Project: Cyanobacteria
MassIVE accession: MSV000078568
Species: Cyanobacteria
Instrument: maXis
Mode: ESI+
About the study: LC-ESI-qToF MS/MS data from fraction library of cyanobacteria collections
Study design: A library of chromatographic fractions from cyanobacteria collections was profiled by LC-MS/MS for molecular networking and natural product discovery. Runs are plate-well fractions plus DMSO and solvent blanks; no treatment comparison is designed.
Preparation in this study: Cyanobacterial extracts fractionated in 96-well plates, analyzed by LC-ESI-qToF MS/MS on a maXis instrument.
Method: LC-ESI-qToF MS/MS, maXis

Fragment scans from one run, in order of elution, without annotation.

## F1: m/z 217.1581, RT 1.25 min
strong (>30%): 106.999 137.001 146.006 147.003
medium (5-30%): 97.993 98.984 99.065 107.995 116.003 125.007 137.999 138.999 148.004 150.958 152.834 156.008 176.008 177.003

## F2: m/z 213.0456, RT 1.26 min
strong (>30%): 137.001 146.007
medium (5-30%): 97.995 107.000 116.004 137.131 147.005 176.009
weak (<5%): 95.083 115.981 117.003 125.989 134.976 135.051 137.999 152.991 169.122 177.016

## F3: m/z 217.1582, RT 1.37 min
strong (>30%): 116.005 137.001 146.006 148.003 176.007
medium (5-30%): 97.994 107.000 115.966 117.005 125.013 129.991 136.942 137.023 137.998 138.998 140.011 159.008 196.955

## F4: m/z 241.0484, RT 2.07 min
strong (>30%): 162.973 180.985
medium (5-30%): 97.101 123.118 124.004 134.972 144.988 163.108 164.969 165.057 177.073 181.131 181.989 198.126 203.926 205.158
weak (<5%): 138.059 161.949

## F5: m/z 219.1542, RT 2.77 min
strong (>30%): 147.120 157.031 178.945 183.965 205.047 211.065 217.106
medium (5-30%): 121.107 143.097 147.098 148.026 151.041 157.099 159.008 171.088 192.170 199.097 206.057

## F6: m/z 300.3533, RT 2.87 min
strong (>30%): 140.145 219.097 220.102 221.114 223.097 224.133 225.108 239.109 239.149 240.987 249.037 255.102 257.246 264.124 265.140 282.776 283.153 298.315

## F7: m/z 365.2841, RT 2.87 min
strong (>30%): 127.113 132.863 142.086 169.080 195.101 229.074 230.081 243.099 245.059 251.126 287.129 289.146 305.101 332.167 345.073 363.181
medium (5-30%): 261.137 325.108

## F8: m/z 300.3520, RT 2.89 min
strong (>30%): 131.087 139.020 140.143 149.062 167.107 179.020 200.052 210.073 211.063 220.103 221.117 223.096 225.110 235.163 240.988 257.248 263.732 281.134

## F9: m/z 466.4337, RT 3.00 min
strong (>30%): 412.285 430.295
medium (5-30%): 217.051 223.148 227.140 239.183 241.078 241.188 243.172 251.126 295.211 337.254 340.145 343.157 413.288 431.298 448.307 449.308

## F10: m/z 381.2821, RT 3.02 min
strong (>30%): 379.170 379.209
medium (5-30%): 195.096 206.969 208.111 213.083 233.150 241.073 241.123 243.122 249.114 293.126 303.167 333.133 337.156 346.168 349.199 363.699

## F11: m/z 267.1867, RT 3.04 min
strong (>30%): 123.067 135.049 137.094 149.088 164.065 201.059 207.096 211.069 216.240 221.115 225.097 227.036 229.080 229.206 249.145 259.148 265.106 265.139

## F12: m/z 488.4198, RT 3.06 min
strong (>30%): 108.878 156.098 233.154 249.111 250.110 252.138 263.130 361.653 367.179 427.155 470.288 485.220
medium (5-30%): 206.849 235.142 297.151 372.172 455.687 470.182

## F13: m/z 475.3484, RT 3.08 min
strong (>30%): 249.110
medium (5-30%): 250.112 251.125

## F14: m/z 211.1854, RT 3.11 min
strong (>30%): 109.086 119.085 123.116 131.085 137.096 139.072 151.112 173.054 178.044 179.105 182.064
medium (5-30%): 128.030 138.034 148.049 152.059 157.017 179.036 181.120

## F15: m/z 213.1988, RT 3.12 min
strong (>30%): 95.096 109.101 110.990 118.037 137.091 147.113 151.056 152.055 162.949 169.094 171.063 176.056 177.077 179.107 181.071 187.088 191.071 197.089

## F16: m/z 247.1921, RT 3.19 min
strong (>30%): 95.104 109.101 126.050 129.097 143.110 159.053 168.995 171.117 185.049 186.087 189.080 197.119 198.129 209.940 231.100 239.037 245.112 245.154

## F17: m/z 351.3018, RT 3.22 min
strong (>30%): 349.197
medium (5-30%): 138.066 168.065 173.137 202.137 213.059 214.916 221.112 261.105 261.144 262.153 263.170 267.113 289.118 291.134 308.085 317.201 319.223

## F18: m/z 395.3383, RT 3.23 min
strong (>30%): 393.224
medium (5-30%): 95.038 111.086 129.056 147.115 169.023 169.101 171.063 207.101 224.089 231.101 241.076 255.119 265.138 287.213 347.157 351.177 391.938

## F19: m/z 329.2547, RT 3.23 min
strong (>30%): 251.124
medium (5-30%): 109.105 123.083 147.036 149.098 151.073 157.118 211.131 213.085 221.150 249.106 269.116 293.212 294.277 311.224 312.229 327.155 327.189

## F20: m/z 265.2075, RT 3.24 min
strong (>30%): 263.126
medium (5-30%): 263.161
weak (<5%): 119.084 121.103 125.102 133.097 135.041 175.112 191.107 203.106 207.107 219.095 231.138 245.156 247.171 249.111 249.144 263.208

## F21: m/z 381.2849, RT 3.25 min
strong (>30%): 379.208 379.241
medium (5-30%): 142.985 175.070 196.112 203.104 204.023 221.117 251.063 251.125 253.080 274.134 301.139 305.136 335.153 347.178 348.185 361.153

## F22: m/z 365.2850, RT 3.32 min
strong (>30%): 207.098
medium (5-30%): 118.038 135.043 164.078 165.127 181.120 203.101 205.090 209.107 211.067 261.147 275.120 303.152 319.152 329.162 331.188 363.175 363.217

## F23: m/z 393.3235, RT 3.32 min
strong (>30%): 214.119 391.208
medium (5-30%): 138.092 180.108 189.027 201.052 217.077 223.120 250.143 285.109 309.170 319.159 333.103 359.189 362.705 365.162 376.656 377.220

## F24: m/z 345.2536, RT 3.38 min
strong (>30%): 343.209
medium (5-30%): 109.100 151.080 172.042 175.109 179.140 181.126 207.101 221.117 225.103 235.168 239.103 240.229 261.144 283.157 285.173 307.184 329.135

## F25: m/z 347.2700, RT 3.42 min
strong (>30%): 207.099 331.185 345.165
medium (5-30%): 133.061 155.083 159.076 187.074 208.103 247.130 260.137 262.155 263.129 301.139 303.155 315.191 330.179 332.194 345.207

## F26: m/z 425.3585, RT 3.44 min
strong (>30%): 323.183 379.208
medium (5-30%): 247.123 261.147 279.156 294.178 307.187 311.188 324.189 345.172 347.183 367.203 377.231 380.209 393.221 407.242 423.192 423.232

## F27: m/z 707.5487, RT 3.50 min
strong (>30%): 207.098 365.194 366.194
medium (5-30%): 163.041 205.081 223.063 229.074 263.099 281.108 285.097 319.150 349.197 363.151 367.244 379.247 381.149 405.156 705.232

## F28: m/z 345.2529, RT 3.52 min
strong (>30%): 187.073 260.138 273.145 301.140 329.170
medium (5-30%): 162.971 168.988 200.770 207.101 223.091 247.134 261.145 274.143 301.089 313.168 325.144 330.177 331.186

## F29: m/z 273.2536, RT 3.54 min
strong (>30%): 271.131
medium (5-30%): 54.064 133.100 145.102 189.128 215.138 257.194
weak (<5%): 90.956 105.069 134.106 157.102 178.094 179.104 183.118 197.050 197.102 229.158 243.029

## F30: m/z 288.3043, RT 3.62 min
strong (>30%): 105.069 106.997 117.071 119.085 121.102 131.080 133.062 133.100 171.113 173.133 175.145 180.107 189.126 190.161 215.148 217.085 267.057 273.185

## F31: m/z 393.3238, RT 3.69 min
strong (>30%): 262.154 317.170 347.183 391.206
medium (5-30%): 149.091 179.105 194.091 197.118 279.162 313.177 318.169 331.195 333.211 348.182 349.199 352.191 359.192 391.255

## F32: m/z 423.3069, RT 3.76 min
strong (>30%): 110.079 113.025 137.097 176.090 202.097 210.089 212.153 310.168 330.663 345.091 345.157 349.238 357.058 360.996 380.216 381.066 413.225 421.186

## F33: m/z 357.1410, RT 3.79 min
strong (>30%): 355.052 355.184
medium (5-30%): 105.067 137.067 145.102 184.054 231.215 240.948 246.059 267.018 274.222 275.200 277.146 279.133 283.103 308.136 347.211 349.194

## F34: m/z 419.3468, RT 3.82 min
strong (>30%): 113.049 117.065 136.974 147.122 162.970 177.086 181.126 199.112 205.100 213.163 257.075 333.214 342.084 349.201 353.195 359.229 417.181 417.217

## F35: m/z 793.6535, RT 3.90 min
strong (>30%): 379.244 437.194
medium (5-30%): 242.126 273.177 334.126 380.248 383.208 427.229 435.191 438.195 439.205 440.257 640.253
weak (<5%): 345.359 377.228 439.125 555.306 584.761

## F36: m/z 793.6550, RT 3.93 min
strong (>30%): 437.193
medium (5-30%): 377.236 379.247 438.196 439.196 453.160
weak (<5%): 154.043 191.102 207.116 318.219 327.201 355.245 359.224 363.146 365.196 440.207 441.276 463.128

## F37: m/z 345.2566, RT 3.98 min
strong (>30%): 265.177
medium (5-30%): 129.057 131.015 131.093 144.089 161.025 195.081 197.105 205.057 207.096 214.081 219.085 223.144 266.091 266.185 300.150 343.149 343.212

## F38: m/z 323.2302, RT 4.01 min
strong (>30%): 275.200 287.226 291.193 321.169 321.201 321.239
medium (5-30%): 133.043 143.023 150.859 185.140 215.930 242.984 243.195 247.133 273.185 282.128 285.279 286.230

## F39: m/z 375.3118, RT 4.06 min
strong (>30%): 119.087 143.085 169.087 183.120 187.157 235.131 243.096 260.152 268.133 271.965 275.201 276.214 295.167 301.216 307.227 315.241 359.221 373.202

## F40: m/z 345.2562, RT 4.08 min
strong (>30%): 265.177
medium (5-30%): 136.097 153.959 170.105 180.090 187.078 191.104 209.117 219.091 223.148 231.164 265.215 266.183 273.148 282.944 285.043 291.995 318.144

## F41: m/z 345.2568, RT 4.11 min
strong (>30%): 265.176
medium (5-30%): 136.054 139.023 158.989 171.072 195.114 227.199 234.155 243.055 252.065 266.183 277.143 283.203 309.242 325.217 342.049 343.185 343.222

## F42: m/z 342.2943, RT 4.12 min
strong (>30%): 123.117 162.079 180.101 185.126 194.109 203.056 207.082 215.004 215.945 232.993 235.136 265.176 278.218 283.206 287.164 301.178 307.219 324.206

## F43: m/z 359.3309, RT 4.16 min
strong (>30%): 235.136 279.102 280.102 281.167 317.171 327.190 357.199
medium (5-30%): 144.077 148.066 163.074 173.134 176.062 185.123 201.087 274.161 279.192 348.159 357.124

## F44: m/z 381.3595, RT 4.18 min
strong (>30%): 379.245
medium (5-30%): 281.140 379.194
weak (<5%): 74.908 91.051 136.090 138.049 165.131 255.049 269.101 292.046 301.213 306.906 330.148 331.987 335.035 379.047 379.149

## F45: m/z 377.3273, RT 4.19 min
strong (>30%): 155.106 156.114 190.089 249.153 289.101 290.188 327.049 350.908 361.152 375.211
medium (5-30%): 225.071 231.163 265.157 285.127 303.132 319.932 325.134 343.261

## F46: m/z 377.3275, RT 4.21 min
strong (>30%): 131.086 135.117 137.102 149.056 179.173 187.148 213.112 215.139 237.084 251.069 290.185 300.167 301.185 329.171 333.210 359.170 359.222 375.217

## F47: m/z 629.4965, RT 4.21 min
strong (>30%): 95.050 135.084 251.124 272.096 311.075 336.231 399.218 423.212 467.245 470.263 527.258 542.176 555.873 557.302 569.314 570.268 601.292 602.303

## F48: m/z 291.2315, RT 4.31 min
strong (>30%): 133.061 133.102 145.015 145.102 147.082 147.121 151.115 160.132 179.144 220.950 234.094 249.195 251.130 273.802 289.135 289.173 289.209 289.307

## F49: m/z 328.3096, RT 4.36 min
strong (>30%): 141.076 147.116 149.056 149.095 175.155 179.949 218.808 219.993 236.144 243.139 249.114 249.147 262.088 277.217 285.274 290.098 311.121 321.232

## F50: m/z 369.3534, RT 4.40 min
strong (>30%): 328.224
medium (5-30%): 289.184 291.155 292.155 295.190 329.227 330.232
weak (<5%): 106.082 136.929 162.981 175.134 179.144 193.129 243.061 249.142 288.071 307.094 321.143

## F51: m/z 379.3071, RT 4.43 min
strong (>30%): 221.114 377.228
medium (5-30%): 135.041 187.072 204.257 205.083 249.144 258.179 275.162 276.160 291.190 307.204 315.154 316.210 325.216 333.167 345.206 377.184

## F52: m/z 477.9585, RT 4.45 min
strong (>30%): 307.205 307.705 316.209 316.712
medium (5-30%): 233.148 237.023 250.286 280.181 289.188 289.688 306.147 308.208 316.262 317.222 325.220 328.721 329.229 363.200

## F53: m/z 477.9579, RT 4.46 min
strong (>30%): 280.183 307.204 307.704 316.209 316.713
medium (5-30%): 285.685 288.233 289.186 300.691 307.335 308.203 317.208 318.705 328.225 334.704 344.186 356.157 475.333

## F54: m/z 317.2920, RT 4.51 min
strong (>30%): 121.064 139.077 141.095 159.117 162.970 240.987 251.123 257.186 273.042 273.186 275.202 281.083 288.232 291.309 301.181 303.242 315.194 315.221

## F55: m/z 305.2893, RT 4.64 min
strong (>30%): 288.232
medium (5-30%): 110.982 114.091 115.059 117.068 131.086 145.099 147.119 167.028 173.130 181.122 185.119 194.978 214.920 229.071 289.235
weak (<5%): 95.087 290.230

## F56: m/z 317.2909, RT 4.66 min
strong (>30%): 299.196 315.228
medium (5-30%): 75.938 131.092 133.102 141.145 169.105 195.112 215.180 216.103 231.048 259.205 273.182 277.214 282.246 290.122 300.211 315.159

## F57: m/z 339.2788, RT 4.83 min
strong (>30%): 111.083 180.985 273.187 291.192 319.226 321.241 337.102 337.238
medium (5-30%): 149.097 173.128 182.098 217.146 221.157 227.177 230.117 267.160 281.170 322.181

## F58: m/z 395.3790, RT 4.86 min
strong (>30%): 317.208 318.209 393.261
medium (5-30%): 268.172 281.160 283.289 285.144 286.116 288.243 313.078 315.163 318.996 319.209 328.224 341.163 347.143 358.208 393.226

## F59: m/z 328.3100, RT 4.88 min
strong (>30%): 133.094 145.019 153.047 159.036 164.076 207.030 247.104 249.170 253.127 254.106 261.772 263.158 275.198 277.197 285.278 289.094 317.133 325.234

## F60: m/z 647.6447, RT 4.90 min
strong (>30%): 342.239
medium (5-30%): 158.966 255.055 288.930 307.160 307.192 328.220 343.194 343.240 475.216 480.300 489.131 511.138 520.247 544.202 573.241 628.346 628.989
